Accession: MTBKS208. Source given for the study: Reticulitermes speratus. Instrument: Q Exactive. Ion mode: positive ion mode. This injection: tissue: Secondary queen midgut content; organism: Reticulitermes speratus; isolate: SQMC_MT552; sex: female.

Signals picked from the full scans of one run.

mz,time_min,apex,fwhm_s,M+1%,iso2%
643.470,36.24,2.4e4,9,-,-
574.903,36.24,2.2e4,15,-,-
754.537,36.27,1.0e5,11,37,-
684.578,36.27,9.8e4,37,-,-
770.511,36.27,7.9e4,11,28,-
773.625,36.27,5.4e4,17,-,-
722.594,36.27,4.9e4,51,34,-
792.492,36.27,2.9e4,9,-,-
699.580,36.30,9.8e4,18,47,-
449.399,36.30,7.5e4,9,33,-
812.544,36.30,3.1e4,65,-,-
290.913,36.30,2.4e4,99,-,-
262.165,36.30,2.3e4,55,-,-
602.491,36.33,1.2e5,23,33,-
586.517,36.33,9.9e4,13,42,-
717.591,36.33,6.3e4,53,42,-
724.524,36.33,3.5e4,11,-,-
554.551,36.36,3.7e4,21,-,-
770.651,36.36,3.0e4,23,-,-
304.190,36.36,2.8e4,44,-,-
826.640,36.36,2.6e4,22,-,-
733.527,36.36,2.3e4,35,-,-
320.207,36.36,2.1e4,45,-,-
716.555,36.39,3.9e4,37,-,-
340.063,36.39,2.4e4,65,-,-
556.473,36.39,2.2e4,33,-,-
916.739,36.43,4.0e4,8,-,-
251.037,36.43,3.9e4,88,-,-
754.620,36.43,3.1e4,13,-,-
612.556,36.43,2.4e4,10,-,-
304.271,36.43,2.3e4,10,-,-
758.570,36.46,9.9e4,19,48,-
917.744,36.46,4.6e4,8,-,-
604.494,36.46,4.4e4,10,-,-
856.651,36.46,2.3e4,14,-,-
805.581,36.46,2.3e4,15,-,-
558.510,36.49,1.2e5,12,37,-
563.465,36.49,8.2e4,14,43,-
528.499,36.49,4.5e4,10,-,-
625.423,36.49,3.4e4,8,-,-
336.008,36.49,2.7e4,103,-,-
808.535,36.49,2.4e4,23,-,-
348.922,36.49,2.4e4,20,-,-
338.009,36.49,2.4e4,97,-,-
715.549,36.53,5.8e4,37,-,-
732.526,36.53,5.6e4,39,-,-
800.557,36.53,2.5e4,20,-,-
303.217,36.53,2.2e4,41,-,-
847.669,36.56,2.9e4,20,-,-
622.541,36.59,6.1e4,12,-,-
643.470,36.59,4.1e4,12,-,-
293.884,36.59,2.3e4,46,-,-
588.533,36.66,9.2e4,12,41,-
704.559,36.66,8.8e4,20,36,-
604.507,36.66,7.9e4,12,-,-
618.543,36.66,3.0e4,12,-,-
634.517,36.66,2.5e4,8,-,-
222.112,36.66,2.2e4,61,-,-
612.475,36.70,1.2e5,12,-,-
596.562,36.70,7.6e4,18,43,-
720.554,36.70,4.9e4,10,-,-
714.588,36.70,4.1e4,27,-,-
846.666,36.70,3.8e4,57,-,-
775.545,36.70,3.1e4,8,-,-
790.516,36.70,2.9e4,8,-,-
635.465,36.73,1.2e5,10,55,-
285.242,36.73,7.8e4,12,-,-
798.637,36.73,6.3e4,12,-,-
682.562,36.73,4.7e4,16,-,-
357.927,36.73,3.0e4,76,-,-
357.236,36.73,3.0e4,23,-,-
369.125,36.73,2.7e4,99,-,-
820.599,36.73,2.6e4,25,-,-
379.098,36.73,2.5e4,68,-,-
256.263,36.73,2.2e4,95,-,-
872.573,36.76,1.3e5,13,56,-
549.488,36.76,1.2e5,10,37,-
835.571,36.76,9.8e4,50,61,25
636.556,36.76,9.3e4,10,49,-
339.289,36.76,9.2e4,10,-,-
878.587,36.76,8.9e4,13,69,-
894.561,36.76,7.6e4,10,80,-
788.542,36.76,7.0e4,22,-,-
657.486,36.76,5.3e4,10,-,-
258.899,36.76,3.5e4,68,-,-
392.994,36.76,3.0e4,74,-,-
765.638,36.76,2.7e4,8,-,-
304.303,36.76,2.7e4,56,-,-
227.200,36.76,2.5e4,52,-,-
730.618,36.76,2.5e4,21,-,-
731.576,36.80,9.2e4,15,-,-
947.592,36.80,8.7e4,8,-,-
413.785,36.80,7.0e4,15,-,-
910.526,36.80,5.8e4,19,37,-
890.546,36.80,5.3e4,8,-,-
719.522,36.80,3.7e4,27,-,-
297.082,36.80,2.5e4,56,-,-
279.232,36.80,2.4e4,31,-,-
465.144,36.80,2.4e4,23,-,-
835.240,36.80,2.4e4,63,-,-
